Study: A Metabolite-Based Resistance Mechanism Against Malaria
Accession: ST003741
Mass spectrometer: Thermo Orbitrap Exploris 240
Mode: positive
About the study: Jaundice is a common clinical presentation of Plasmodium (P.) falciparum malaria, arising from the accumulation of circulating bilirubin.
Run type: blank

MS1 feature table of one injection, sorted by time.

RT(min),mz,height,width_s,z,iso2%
8.54,231.1198,2.5e4,14,-,-
8.54,436.8581,2.3e4,5,-,-
8.54,568.8146,2.2e4,5,-,-
8.54,162.9066,2.1e4,83,-,-
8.54,514.8739,2.1e4,4,-,-
8.54,637.7989,2.1e4,5,-,-
8.54,444.8633,2.1e4,5,-,-
8.54,315.1772,2.0e4,11,-,-
8.54,288.9214,2.0e4,7,-,-
8.54,184.8886,1.8e4,7,-,-
8.54,417.8786,1.7e4,5,-,-
8.54,167.0790,1.7e4,7,-,-
8.54,429.3177,1.7e4,10,-,-
8.54,349.1824,1.6e4,11,-,-
8.54,142.0972,1.6e4,39,-,-
8.54,368.8706,1.6e4,6,-,-
8.54,243.9412,1.6e4,8,-,-
8.54,239.9047,1.3e4,6,-,-
8.54,216.0991,1.1e4,4,-,-
8.55,368.2191,6.3e4,8,1,-
8.55,139.0475,5.9e4,9,-,-
8.55,70.0650,5.9e4,712,-,-
8.55,425.2865,3.3e4,9,-,-
8.55,376.8766,3.2e4,6,-,-
8.55,181.0944,2.1e4,6,-,-
8.55,523.8095,1.8e4,9,-,-
8.55,457.2761,1.7e4,7,-,-
8.55,343.2083,1.6e4,14,-,-
8.55,367.8475,1.6e4,6,-,-
8.55,243.2789,1.6e4,6,-,-
8.55,321.1303,1.5e4,50,-,-
8.55,211.9460,1.4e4,44,-,-
8.55,184.1440,1.4e4,4,-,-
8.55,201.0729,1.1e4,6,-,-
8.57,238.9068,6.6e4,10,-,-
8.57,89.1071,2.6e4,101,-,-
8.57,240.9023,2.4e4,10,-,-
8.57,215.0885,1.8e4,19,-,-
8.57,220.9341,1.8e4,14,-,-
8.57,513.7807,1.6e4,6,-,-
8.57,245.1354,1.5e4,13,-,-
8.57,186.1961,1.3e4,164,-,-
8.57,459.8404,1.3e4,8,-,-
8.57,144.1016,1.2e4,35,-,-
8.57,146.1536,1.1e4,13,-,-
8.58,189.0520,3.1e4,16,-,-
8.58,456.8201,2.5e4,7,-,-
8.58,455.8222,2.2e4,17,-,-
8.58,210.0887,1.8e4,8,-,-
8.58,388.8327,1.7e4,85,-,-
8.58,222.1121,1.5e4,378,-,-
8.58,181.1695,1.2e4,21,-,-
8.58,132.0652,1.1e4,29,-,-
8.58,457.8178,1.0e4,5,-,-
8.60,391.8532,1.9e4,7,-,-
8.60,446.7915,1.4e4,16,-,-
8.60,71.0602,1.1e4,8,-,-
8.60,187.1073,1.0e4,5,-,-
8.61,323.8658,3.2e4,82,-,-
8.61,322.8680,2.3e4,80,-,-
8.61,331.1176,1.5e4,95,-,-
8.63,74.0950,5.9e4,12,-,-
8.63,332.3433,1.6e4,7,-,-
8.63,155.1064,1.2e4,21,-,-
8.63,524.3595,1.1e4,6,-,-
8.63,151.9493,9.9e3,11,-,-
8.64,378.8040,1.0e4,19,-,-
8.66,316.2113,1.3e4,10,-,-
8.66,106.0860,1.3e4,48,-,-
8.67,156.1128,1.3e4,56,-,-
8.67,73.0840,1.0e4,13,-,-
8.69,233.0781,4.1e4,65,-,-
8.69,409.3710,1.2e4,14,-,-
8.69,84.0635,1.2e4,71,-,-
8.69,389.8305,1.0e4,15,-,-
8.70,274.1415,1.3e4,25,-,-
8.70,252.1882,1.2e4,7,-,-
8.70,332.8793,1.1e4,29,-,-
8.70,199.9877,1.1e4,36,-,-
8.70,402.2324,1.1e4,6,-,-
8.70,308.2789,9.9e3,13,-,-
8.72,267.1797,1.0e4,7,-,-
8.74,453.3970,1.6e4,44,-,-
8.74,172.1692,1.3e4,123,-,-
8.74,502.3468,1.3e4,8,-,-
8.74,173.1168,1.0e4,15,-,-
8.75,394.3417,1.9e4,41,-,-
8.75,386.8371,1.4e4,28,-,-
8.75,158.1172,1.2e4,61,-,-
8.78,137.1070,1.1e4,17,-,-
8.78,403.8088,1.1e4,17,-,-
8.80,177.9513,1.8e4,150,-,-
8.80,254.8807,1.7e4,79,-,-
8.80,363.3097,1.5e4,78,-,-
8.80,332.3202,1.3e4,18,-,-
8.80,352.3050,1.2e4,38,-,-
8.80,207.1587,1.2e4,11,-,-
8.80,337.3135,1.1e4,19,-,-
8.80,310.2300,9.8e3,16,-,-
8.81,436.3988,1.6e4,179,-,-
8.81,295.2109,1.5e4,128,-,-
8.81,192.1590,1.2e4,14,-,-
8.81,445.7934,1.2e4,33,-,-
8.81,480.3340,1.1e4,12,-,-
8.81,294.8823,1.0e4,7,-,-
8.81,285.2095,9.9e3,11,-,-
8.83,144.1380,6.0e4,315,-,-
8.83,133.0856,1.3e4,44,-,-
8.83,497.4230,1.2e4,65,-,-
8.83,832.2384,1.0e4,29,-,-
8.84,351.8432,1.8e4,101,-,-
8.84,354.2479,1.4e4,9,-,-
8.84,309.9134,1.4e4,40,-,-
8.84,161.9830,1.3e4,56,-,-
8.84,199.9986,1.3e4,27,-,-
8.84,204.0870,1.1e4,31,-,-
8.84,241.1834,9.6e3,15,-,-
8.86,112.0503,1.5e4,160,-,-
8.86,130.1053,1.4e4,32,-,-
8.86,312.8392,1.2e4,29,-,-
8.86,76.0940,1.2e4,28,-,-
8.87,409.3710,1.3e4,35,-,-
8.87,237.1692,1.2e4,39,-,-
8.87,370.2791,1.2e4,35,-,-
8.87,200.1641,1.2e4,41,-,-
8.87,377.8062,1.1e4,33,-,-
8.87,227.1273,1.0e4,38,-,-
8.87,341.2428,1.0e4,20,-,-
8.89,244.1902,1.5e4,68,-,-
8.89,332.3435,1.3e4,24,-,-
8.89,142.1223,1.3e4,43,-,-
8.92,290.1956,9.6e3,11,-,-
8.94,296.2425,1.2e4,22,-,-
8.94,139.0863,1.0e4,15,-,-
8.95,345.2306,1.2e4,58,-,-
8.97,158.9632,1.4e4,8,-,-
8.97,137.1071,1.1e4,47,-,-
8.97,389.2501,1.0e4,19,-,-
8.97,308.2789,1.0e4,8,-,-
8.98,116.1261,2.6e4,162,-,-
8.98,426.3053,1.5e4,124,-,-
8.98,120.0805,1.3e4,65,-,-
9.00,360.8742,3.2e4,96,-,-
9.00,100.9667,1.3e4,42,-,-
9.00,365.3446,1.1e4,25,-,-
9.01,358.2064,1.2e4,66,-,-
9.01,173.1361,1.1e4,30,-,-
9.01,267.1798,1.1e4,28,-,-
9.01,191.1539,9.8e3,16,-,-
9.03,132.0764,2.8e4,7,-,-
9.03,707.4894,1.9e4,59,-,-
9.03,101.1152,1.3e4,61,-,-
9.03,96.0805,1.1e4,40,-,-
9.04,202.9983,1.6e4,29,-,-
9.04,760.2182,1.2e4,36,-,-
9.04,276.1952,1.1e4,7,-,-
9.06,374.3006,8.0e4,388,-,-
9.06,218.9665,1.2e4,5,-,-
9.06,157.1696,1.1e4,29,-,-
9.07,145.1696,1.6e4,196,-,-
9.07,644.4929,1.3e4,169,-,-
9.07,217.9687,1.2e4,7,-,-
9.07,402.2325,1.1e4,7,-,-
9.09,185.9774,1.3e4,18,-,-
9.09,341.2429,1.2e4,10,-,-
9.09,197.1756,1.1e4,25,-,-
9.09,333.3287,1.0e4,23,-,-
9.09,209.2008,9.8e3,8,-,-
9.09,454.3728,9.7e3,10,-,-
9.10,388.3162,3.3e4,108,-,-
9.10,377.3254,1.2e4,6,-,-
9.10,207.1587,1.1e4,13,-,-
9.10,378.8043,1.0e4,8,-,-
9.12,274.1414,1.2e4,19,-,-
9.12,382.2792,1.1e4,12,-,-
9.12,210.0886,1.1e4,6,-,-
9.12,324.2374,1.1e4,31,-,-
9.13,173.1069,1.2e4,81,-,-
9.15,375.3042,1.7e4,47,-,-
9.15,89.0788,1.5e4,240,-,-
9.16,314.2167,1.1e4,7,-,-
9.16,177.1130,1.0e4,11,-,-
9.18,123.0753,1.6e4,8,-,-
9.18,223.1535,1.5e4,64,-,-
9.18,284.1698,1.3e4,16,-,-
9.18,466.4093,9.9e3,7,-,-
9.20,185.1838,1.9e4,190,-,-
9.20,252.1437,1.6e4,39,-,-
9.20,218.9778,1.3e4,150,-,-
9.20,288.1800,1.1e4,20,-,-
9.20,238.2009,1.0e4,13,-,-
9.21,248.9834,1.8e4,10,-,-
9.21,158.9635,1.7e4,19,-,-
9.21,247.9856,1.6e4,10,-,-
9.21,226.0039,1.5e4,7,-,-
9.21,290.1957,1.0e4,14,-,-
9.21,296.2579,1.0e4,6,-,-
9.21,72.0442,9.8e3,64,-,-
9.23,159.1489,5.3e4,269,-,-
9.23,141.9831,4.1e4,707,-,-
9.23,168.0425,3.8e4,10,-,-
9.23,77.0699,2.5e4,9,-,-
9.23,202.9982,1.2e4,14,-,-
9.23,233.1855,1.1e4,25,-,-
9.23,195.1099,1.1e4,17,-,-
9.23,502.3469,1.1e4,23,-,-
9.23,167.0812,1.0e4,6,-,-
9.23,342.2115,9.9e3,10,-,-
9.24,95.0601,1.8e4,444,-,-
9.24,184.0166,1.5e4,8,-,-
9.24,106.0681,1.4e4,11,-,-
9.24,187.1073,1.2e4,28,-,-
9.24,173.1362,1.2e4,16,-,-
9.24,352.3050,1.2e4,7,-,-
9.24,480.3340,1.2e4,31,-,-
9.26,91.0525,1.2e4,150,-,-
9.26,276.1952,1.0e4,27,-,-
9.27,298.8614,1.4e4,37,-,-
9.27,513.4181,1.2e4,44,-,-
9.29,183.1488,1.6e4,635,-,-
9.29,137.0455,1.4e4,274,-,-
9.29,144.1016,1.2e4,26,-,-
9.30,163.1226,1.1e4,59,-,-
9.30,310.9115,1.1e4,30,-,-
9.30,186.1121,1.0e4,15,-,-
9.32,143.1540,5.8e4,272,-,-
9.32,215.9828,1.5e4,198,-,-
9.32,365.8504,1.4e4,41,-,-
9.32,171.1124,1.1e4,14,-,-
9.34,210.1960,4.2e4,245,-,-
9.34,140.1260,2.6e4,208,-,-
9.34,308.8897,1.8e4,34,-,-
9.34,158.9636,1.7e4,18,-,-
9.34,287.8343,1.5e4,42,-,-
9.34,280.0961,1.1e4,20,-,-
9.34,628.4978,1.0e4,28,-,-
9.35,293.8846,1.4e4,264,-,-
9.35,183.0197,1.4e4,92,-,-
9.35,185.9777,1.4e4,11,-,-
9.35,62.0599,1.4e4,67,-,-
9.35,446.7913,1.2e4,30,-,-
9.35,285.2096,1.2e4,22,-,-
9.35,132.0652,1.1e4,19,-,-
9.35,184.1441,1.1e4,26,-,-
9.37,464.3571,1.4e4,152,-,-
9.37,445.7934,1.2e4,12,-,-
9.37,199.9877,1.1e4,10,-,-
9.37,396.3311,1.1e4,15,-,-
9.37,608.3837,9.8e3,9,-,-
9.38,332.3174,1.4e4,9,-,-
9.38,186.1484,1.0e4,25,-,-
9.38,139.0863,1.0e4,10,-,-
9.40,457.8178,1.1e4,7,-,-
9.40,332.3202,9.8e3,5,-,-
9.41,377.8061,1.3e4,23,-,-
9.41,386.8371,1.2e4,31,-,-
9.41,342.2114,1.0e4,9,-,-
9.41,215.0885,1.0e4,8,-,-
9.43,98.0962,2.9e4,260,-,-
9.43,210.1121,2.7e4,24,-,-
9.43,313.8370,1.8e4,75,-,-
9.43,238.2008,1.2e4,11,-,-
9.44,195.1100,1.3e4,37,-,-
9.44,454.3727,9.9e3,10,-,-
9.44,210.0886,9.8e3,18,-,-
9.46,96.0805,1.2e4,27,-,-
9.46,153.1383,1.2e4,76,-,-
9.46,354.2843,1.0e4,56,-,-
9.46,318.2268,1.0e4,6,-,-
9.46,330.2268,1.0e4,19,-,-
9.46,196.1328,9.6e3,19,-,-
9.47,352.2321,1.1e4,11,-,-
9.47,309.9133,1.1e4,23,-,-
9.49,387.8349,2.5e4,79,-,-
9.49,237.1692,1.1e4,11,-,-
9.49,233.1855,9.9e3,7,-,-
9.49,314.2683,9.9e3,7,-,-
9.49,270.1907,9.6e3,18,-,-
9.52,156.1492,4.2e4,209,-,-
9.52,119.1176,2.2e4,113,-,-
9.52,409.3710,1.7e4,103,-,-
9.52,183.1681,1.5e4,184,-,-
9.52,176.9520,1.3e4,52,-,-
9.52,202.9981,1.3e4,19,-,-
9.52,191.1539,1.0e4,9,-,-
9.54,141.1383,2.7e4,147,-,-
9.54,314.1803,1.6e4,54,-,-
9.54,389.8305,1.1e4,18,-,-
9.55,321.1304,1.2e4,73,-,-
9.57,332.8794,1.4e4,124,-,-
9.58,328.2323,2.0e4,281,-,-
9.58,171.0696,1.8e4,6,-,-
9.58,202.9150,1.7e4,98,-,-
9.58,177.1130,1.2e4,12,-,-
9.58,130.1053,1.1e4,7,-,-
9.60,181.1695,1.0e4,47,-,-
9.61,172.0667,3.4e4,11,-,-
9.61,158.1172,1.1e4,7,-,-
9.63,194.9746,2.3e4,241,-,-
9.63,238.2008,1.2e4,37,-,-
9.63,129.1383,1.2e4,76,-,-
9.63,312.8392,1.2e4,26,-,-
9.64,187.9809,2.1e4,81,-,-
9.64,239.0966,2.0e4,9,-,-
9.64,158.9633,1.7e4,18,-,-
9.64,571.4597,1.3e4,80,-,-
9.64,73.0840,1.2e4,73,-,-
9.64,402.2325,1.2e4,8,-,-
9.64,163.1226,1.1e4,5,-,-
9.64,192.1590,9.8e3,9,-,-
9.66,381.3397,1.9e4,68,-,-
9.66,163.9647,1.4e4,231,-,-
9.66,142.1223,1.3e4,33,-,-
9.66,212.1641,1.2e4,44,-,-
9.67,302.1955,1.9e4,28,-,-
9.67,350.8454,1.7e4,69,-,-
9.67,206.0664,1.6e4,428,-,-
9.67,389.2569,1.1e4,49,-,-
9.67,247.1082,1.1e4,19,-,-
9.67,227.1274,1.0e4,45,-,-
9.69,239.1119,3.1e4,9,-,-
9.69,210.1121,2.8e4,16,-,-
9.69,172.1060,1.3e4,51,-,-
9.69,440.3573,9.7e3,9,-,-
9.70,296.0230,3.1e4,8,-,-
9.70,240.1053,2.9e4,7,-,-
9.70,295.0251,2.4e4,6,-,-
9.70,364.0104,1.8e4,7,-,-
9.70,336.0516,1.5e4,6,-,-
9.70,233.1855,1.3e4,21,-,-
9.70,351.0566,1.2e4,6,-,-
9.70,186.1121,1.2e4,9,-,-
9.70,312.2374,9.9e3,33,-,-
9.72,277.0613,7.4e4,8,-,-
9.72,283.0693,6.6e4,9,-,-
9.72,299.0432,2.7e4,7,-,-
9.72,317.0069,2.5e4,7,-,-
9.72,477.2039,2.2e4,5,-,-
9.72,182.9807,2.1e4,101,-,-
9.72,353.9815,2.0e4,7,-,-
9.72,343.3312,1.7e4,353,-,-
9.72,433.2828,1.4e4,38,-,-
9.72,171.1852,1.3e4,145,-,-
9.72,453.3970,1.3e4,44,-,-
9.72,354.2480,1.1e4,20,-,-
9.72,296.2578,1.0e4,40,-,-
9.72,157.1696,9.6e3,15,-,-
9.73,297.1585,7.9e4,7,-,-
9.73,240.1025,4.1e4,6,-,-
9.73,337.0495,2.0e4,7,-,-
9.73,469.3920,1.4e4,279,-,-
9.73,100.9667,1.3e4,72,-,-
9.73,316.2112,1.2e4,97,-,-
9.73,288.1799,9.7e3,21,-,-
9.73,226.1296,9.7e3,11,-,-
9.75,377.8062,1.4e4,12,-,-
9.75,332.3206,1.3e4,17,-,-
9.75,171.1125,1.2e4,19,-,-
9.75,183.1124,1.1e4,26,-,-
9.77,422.3832,1.7e4,146,-,-
9.77,168.1573,1.4e4,88,-,-
9.77,156.1128,1.2e4,12,-,-
9.77,370.2791,1.1e4,103,-,-
9.78,176.9517,1.1e4,29,-,-
9.80,384.3100,1.2e4,5,-,-
9.80,199.9877,1.1e4,42,-,-
9.80,358.2065,1.0e4,54,-,-
9.80,310.9114,1.0e4,4,-,-
9.80,161.9830,1.0e4,15,-,-
9.81,192.9758,3.0e4,271,-,-
9.81,120.0805,1.1e4,71,-,-
9.83,362.8696,1.6e4,77,-,-
9.83,324.2375,1.3e4,24,-,-
9.83,352.8418,1.0e4,7,-,-
9.84,210.1121,3.2e4,51,-,-
9.84,109.0758,1.7e4,170,-,-
9.84,352.3051,1.1e4,20,-,-
9.84,286.2371,9.7e3,7,-,-
9.86,513.4181,1.4e4,34,-,-
9.86,502.3472,1.1e4,14,-,-
9.86,290.1957,1.1e4,6,-,-
9.86,267.1798,1.0e4,6,-,-
9.86,318.2269,1.0e4,30,-,-
9.86,332.3433,9.7e3,6,-,-
9.87,382.2792,1.1e4,27,-,-
9.87,203.9476,1.1e4,5,-,-
9.87,79.0428,1.0e4,5,-,-
9.87,187.1073,9.8e3,18,-,-
9.87,318.1906,9.7e3,6,-,-
9.89,158.9631,1.1e4,13,-,-
9.90,190.9791,4.4e4,279,-,-
9.90,310.2300,1.1e4,13,-,-
9.90,270.1906,9.8e3,6,-,-
9.92,133.0856,1.5e4,43,-,-
9.92,177.1130,9.8e3,17,-,-
9.93,173.1168,1.1e4,46,-,-
9.93,384.3101,9.7e3,8,-,-
9.95,227.1750,1.1e4,23,-,-
9.95,498.3993,9.9e3,9,-,-
9.96,274.1415,1.2e4,42,-,-
